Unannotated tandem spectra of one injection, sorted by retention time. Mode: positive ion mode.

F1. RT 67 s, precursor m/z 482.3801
strong (>30%): 184.0743 411.3280 429.3365 447.3408
medium (5-30%): 86.0970 124.9989 133.0887 203.1487 225.0435 279.2288 281.0447 283.1663 283.1736 293.7976 387.3271 401.3370 419.3539 422.2222 465.3639
weak (<5%): 173.1250

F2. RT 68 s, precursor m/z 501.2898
strong (>30%): 59.0678 484.2452 501.2892
medium (5-30%): 83.0509 104.0731 119.0884 292.8899

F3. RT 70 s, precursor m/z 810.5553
strong (>30%): 397.2018 810.5574
medium (5-30%): 263.1281 793.5319
weak (<5%): 414.2274

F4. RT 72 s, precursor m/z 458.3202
strong (>30%): 119.0874 335.2513 441.2236 449.8072 458.3266
medium (5-30%): 57.0718 71.0871 85.1052 89.0629 133.0639 133.0860 177.1131 209.1146 211.1268 221.1372 247.2020 263.1496 346.9386 377.3577 387.3309 397.1978 441.2592 441.3629
weak (<5%): 59.0641 121.0665 291.2331

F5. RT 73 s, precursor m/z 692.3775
strong (>30%): 149.0243 279.1596 397.2000
medium (5-30%): 205.0855 263.1278 414.2279

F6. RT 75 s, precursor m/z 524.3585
strong (>30%): 524.3563
medium (5-30%): 85.1025 133.0853 184.0685 187.0803 339.2924 443.3611 452.7826 515.8542
weak (<5%): 89.0574 121.0662 507.2395

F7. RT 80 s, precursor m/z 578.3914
strong (>30%): 520.3398
medium (5-30%): 184.0725 451.1676 502.3320 578.3940
weak (<5%): 561.2768

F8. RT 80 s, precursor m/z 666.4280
strong (>30%): 666.4306
medium (5-30%): 184.0726
weak (<5%): 503.1881 526.3573 550.2580 606.0421 606.2855

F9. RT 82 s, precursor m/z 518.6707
strong (>30%): 459.2437
medium (5-30%): 88.1106 104.1106 119.0883 135.0844 146.9817 184.0720 258.0967 313.2719 455.1750 455.1945 455.3216 473.2070 487.7674

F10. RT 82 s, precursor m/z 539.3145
strong (>30%): 539.3154
medium (5-30%): 104.1065 184.0736 319.1984 337.2784 455.1926 502.3246
weak (<5%): 60.0880 86.0980 107.0858 124.9985 162.9464 240.0911 330.9337 337.2045 399.1515 439.1943 443.2705 461.2994 473.1833 499.2280 502.2686 509.7594 509.7841 521.4146 521.4272 537.5795 537.5995

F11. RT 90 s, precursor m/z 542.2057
strong (>30%): 542.2111
medium (5-30%): 223.0493 279.1105 483.2498 486.1405
weak (<5%): 102.1285 147.1148 161.9931 215.1512 271.1990 271.2188 297.1206 297.1406 308.0065 335.1891 354.0538 361.1047 384.0352 440.1109 483.2692 486.1203 486.1682

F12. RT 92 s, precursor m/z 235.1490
strong (>30%): 205.0992 220.1241 235.1494
medium (5-30%): 179.1073 189.0741 190.0756 203.0855 219.1142

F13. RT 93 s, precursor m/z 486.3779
strong (>30%): 415.3560 433.3660 469.3848 486.3797
medium (5-30%): 95.0853 133.1030 283.2721 291.2281 293.2362 305.2892 360.2074 391.3612 397.3537 405.3728 409.3621 426.1507 441.3256
weak (<5%): 161.1411 309.2437 367.3589 387.3557 451.3836

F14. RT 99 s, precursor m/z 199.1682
strong (>30%): 57.9365 69.0736 111.1191 157.9784 199.1720
medium (5-30%): 55.0582 74.0955 98.9596 98.9673 98.9773 113.9843 116.9704 134.9593

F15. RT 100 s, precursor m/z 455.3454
strong (>30%): 314.2773 455.3470
medium (5-30%): 59.0639 150.0296 283.2765 437.2724
weak (<5%): 209.1208 402.3399

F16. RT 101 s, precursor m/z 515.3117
strong (>30%): 515.3139
medium (5-30%): 104.1078 478.3294
weak (<5%): 86.0988 136.9295 162.9485 180.9559 184.0748 192.9592 210.9821 240.1019 290.9434 296.0518 313.2758 419.1948 431.1761 431.1936 449.1969 475.2140 476.7725 478.2612 485.7763 513.6677

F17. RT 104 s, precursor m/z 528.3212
strong (>30%): 469.2890 528.3235
medium (5-30%): 104.1069 339.2867 387.2869 504.3420
weak (<5%): 345.3004 425.2657 431.1861 478.3237 498.7892 510.2992

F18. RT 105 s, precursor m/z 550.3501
strong (>30%): 119.0858 184.0733 533.2886
medium (5-30%): 133.0650 237.1641 279.1213 297.1326 309.1341 399.2222 413.1938
weak (<5%): 235.1474

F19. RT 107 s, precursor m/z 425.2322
strong (>30%): 425.2325
medium (5-30%): 133.0660 135.0801 147.1139 157.0978 161.0947 199.1103 207.0996 244.9157 263.1328 291.1716
weak (<5%): 145.0995 214.9908

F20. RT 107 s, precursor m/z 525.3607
strong (>30%): 525.3640
medium (5-30%): 184.0736 185.0764 186.0792 507.3535
weak (<5%): 60.0852 104.1094 105.1097 106.1072 124.9968 186.0965 187.0855 522.3604

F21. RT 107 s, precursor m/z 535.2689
strong (>30%): 59.0633 535.2706
medium (5-30%): 414.9658 432.9554 435.1700
weak (<5%): 86.1032 104.1090 119.0895 183.0441 255.1518 256.9678 274.9778 335.1690 414.9495 433.0004 500.3967 517.3878 517.4086

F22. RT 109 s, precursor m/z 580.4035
strong (>30%): 522.3555
medium (5-30%): 184.0729 497.0877 539.1359 580.4003

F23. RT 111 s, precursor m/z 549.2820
strong (>30%): 549.2885
medium (5-30%): 59.0629 184.0733 504.3505 519.2469
weak (<5%): 104.1045 119.0887 133.0634 223.1011 228.9946 235.1564 297.1407 318.1516 324.2867 325.2685 491.2396 532.2622

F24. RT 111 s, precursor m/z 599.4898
strong (>30%): 319.1938 599.4873
medium (5-30%): 337.2045

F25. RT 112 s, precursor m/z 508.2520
strong (>30%): 229.0019 435.1710 491.2341
medium (5-30%): 165.0307 183.0410 207.1725 379.1080
weak (<5%): 147.0187 151.1105

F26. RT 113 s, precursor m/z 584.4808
strong (>30%): 531.4459 549.4537 567.4642 584.4758
medium (5-30%): 81.0734 215.1797 251.1998 277.2158 279.2360 287.2141 295.2269 303.2281 304.2372 315.2573 371.2369 391.3619 399.3337 405.3797 407.3226 495.4175 513.4264 524.3105 528.0951 535.3250
weak (<5%): 259.1962 269.2038 434.1234 463.2570

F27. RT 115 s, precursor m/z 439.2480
strong (>30%): 319.1945 439.2462
medium (5-30%): 135.0807 207.1005 263.1288 337.2054 379.2162

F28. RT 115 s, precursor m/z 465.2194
strong (>30%): 220.1237 235.1483 331.1463 465.2146
medium (5-30%): 119.0871 131.0818 167.0660 197.0720 223.1435 225.0654 237.1592 237.1710 259.0096 313.1369 429.3426
weak (<5%): 143.0806 195.0372 281.1104

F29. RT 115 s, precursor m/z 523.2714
strong (>30%): 184.0736
medium (5-30%): 59.0637 86.0977 104.1063 125.0013 185.0766 319.1879 504.3454 505.3389 505.3547 521.6826 523.2764
weak (<5%): 339.2856 359.1918 446.2775 463.2030

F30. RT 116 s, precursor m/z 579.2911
strong (>30%): 579.2982
medium (5-30%): 59.0639 88.1128 355.2231 436.1747 450.1633 473.2422 519.2523 530.3208
weak (<5%): 89.1158 119.0833 185.0743 229.0029 259.0107 279.2298 319.1917 355.2101 409.1419 435.1538 459.2034 529.8350 561.3826 562.2994

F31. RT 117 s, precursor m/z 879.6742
strong (>30%): 319.1947 599.4332
medium (5-30%): 337.1996 337.2145 389.2694 533.3330 879.6656
weak (<5%): 510.3807 599.2822 819.4882 841.5321

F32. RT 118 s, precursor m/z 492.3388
strong (>30%): 229.0029 436.1736 492.3427
medium (5-30%): 147.0208 165.0326 183.0408 230.0051 363.1752 377.0919 380.1076 419.2399 433.1523 435.1709 475.2018 475.2957
weak (<5%): 117.0103 184.0445 321.0282 379.1111

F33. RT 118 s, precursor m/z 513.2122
strong (>30%): 457.1535
medium (5-30%): 184.0755 513.2128
weak (<5%): 494.3509

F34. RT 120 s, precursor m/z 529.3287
strong (>30%): 529.3284
medium (5-30%): 104.1072 492.3398 499.7915
weak (<5%): 86.0953 162.9462 184.0729 192.9601 240.1020 309.2123 316.9437 327.2888 376.0312 433.2004 433.2184 433.2629 433.3011 445.1878 445.1999 463.2030 473.1282 473.1522 489.2387 490.7820 492.2707 510.2693

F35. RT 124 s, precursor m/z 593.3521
strong (>30%): 557.4701 593.3525
medium (5-30%): 59.0636 104.1106 277.2113 278.2121 339.2506 462.4074 496.0885 532.3445 539.4407 558.4767 575.4545 575.4733 576.4715
weak (<5%): 102.1309 149.0961 222.0093 277.2278 291.2286 335.1791 365.8568 474.2438 477.3069 495.2966 533.3503 534.2626 537.0995

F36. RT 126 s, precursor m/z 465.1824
strong (>30%): 213.0503 259.0138 465.1820
medium (5-30%): 117.0089 147.0222 165.0392 195.0420 409.1293
weak (<5%): 113.0010 225.0381 241.0293 283.0426 345.0190 369.1819 373.1026

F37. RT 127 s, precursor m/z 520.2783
strong (>30%): 313.1194 447.1937 503.2566
medium (5-30%): 369.1826 433.1590 520.2783
weak (<5%): 171.1152 257.0606 283.1113

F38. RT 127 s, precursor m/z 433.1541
strong (>30%): 433.1552
medium (5-30%): 147.1156 215.1438 223.0522 244.9965 271.2069 279.1137 321.0291 335.1801 377.0900
weak (<5%): 57.0731 83.0518 147.0201 151.0159 159.0836 163.0142 205.0451 213.1640 226.9874 241.0636 243.1749 281.1292

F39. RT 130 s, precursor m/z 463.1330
strong (>30%): 281.0516
medium (5-30%): 207.0420 281.0674 297.0790 342.0240
weak (<5%): 149.0430

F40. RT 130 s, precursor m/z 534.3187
strong (>30%): 237.1623 433.1526
medium (5-30%): 119.0854 120.0893 244.9983 281.1395 321.0238 377.0925 478.2057 489.2083 517.2963
weak (<5%): 279.1201

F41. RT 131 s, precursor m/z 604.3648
strong (>30%): 548.2722 604.3591
medium (5-30%): 74.0993 74.1086 263.1172 531.2714
weak (<5%): 178.0268

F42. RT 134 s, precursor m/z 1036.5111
strong (>30%): 531.2733 548.2995
medium (5-30%): 397.2003 1036.5090

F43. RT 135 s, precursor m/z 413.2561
strong (>30%): 295.2001 355.2198
medium (5-30%): 98.9768 149.0252 313.2104 331.2171 353.1490 353.1570 353.2400

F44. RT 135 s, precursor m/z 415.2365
strong (>30%): 295.1963 313.2056
medium (5-30%): 355.2179 373.2367

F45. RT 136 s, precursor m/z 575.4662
strong (>30%): 575.4741
medium (5-30%): 279.2355 323.2747 411.1740 429.1853 453.1847 455.1700 473.1933 515.3403 557.4536 558.2921
weak (<5%): 171.0970 259.2135 277.2108 295.2303 295.2558 305.2531 319.1937 415.3491 463.3416 471.1835 471.2043 471.2269 513.5515 515.1904 521.4344 539.4429 557.3145

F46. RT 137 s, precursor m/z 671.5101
strong (>30%): 295.1960 313.2060 551.4348 611.4574
medium (5-30%): 355.2167 569.4486
weak (<5%): 331.2185 373.2295

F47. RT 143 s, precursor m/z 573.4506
strong (>30%): 453.1782 573.4486
medium (5-30%): 184.0760 471.1934 513.3055 513.3275 546.3706 555.3495 555.4370
weak (<5%): 295.2107 524.3514

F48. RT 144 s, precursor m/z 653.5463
strong (>30%): 653.5447
medium (5-30%): 59.0621 580.2274
weak (<5%): 135.0587 556.4293 571.4808 593.3480 633.4188 635.3828 636.2948

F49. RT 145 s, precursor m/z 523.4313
strong (>30%): 184.0729 403.2141 463.2201 481.2328 505.4216 523.4343
medium (5-30%): 59.0629 279.2254 321.2193 341.3102 357.2723 421.1994 421.2222 463.3097 465.2772 469.4080 481.2460 487.3918 487.4254 506.3784

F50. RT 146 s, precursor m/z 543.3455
strong (>30%): 543.3441
medium (5-30%): 104.1079 506.3624 513.8085
weak (<5%): 86.0984 162.9439 163.0176 184.0724 236.9828 240.0974 260.9218 316.9522 321.2201 323.2338 341.3055 343.6639 395.1630 441.2225 447.2097 447.2846 459.2159 477.2231 481.2405 501.2031 503.2503 504.8033 506.2886 539.1888

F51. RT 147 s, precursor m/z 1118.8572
strong (>30%): 524.3694
medium (5-30%): 546.3528

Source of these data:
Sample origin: Homo sapiens
Material: plasma
Clinical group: metabolic syndrome
Time: visit 4
Title: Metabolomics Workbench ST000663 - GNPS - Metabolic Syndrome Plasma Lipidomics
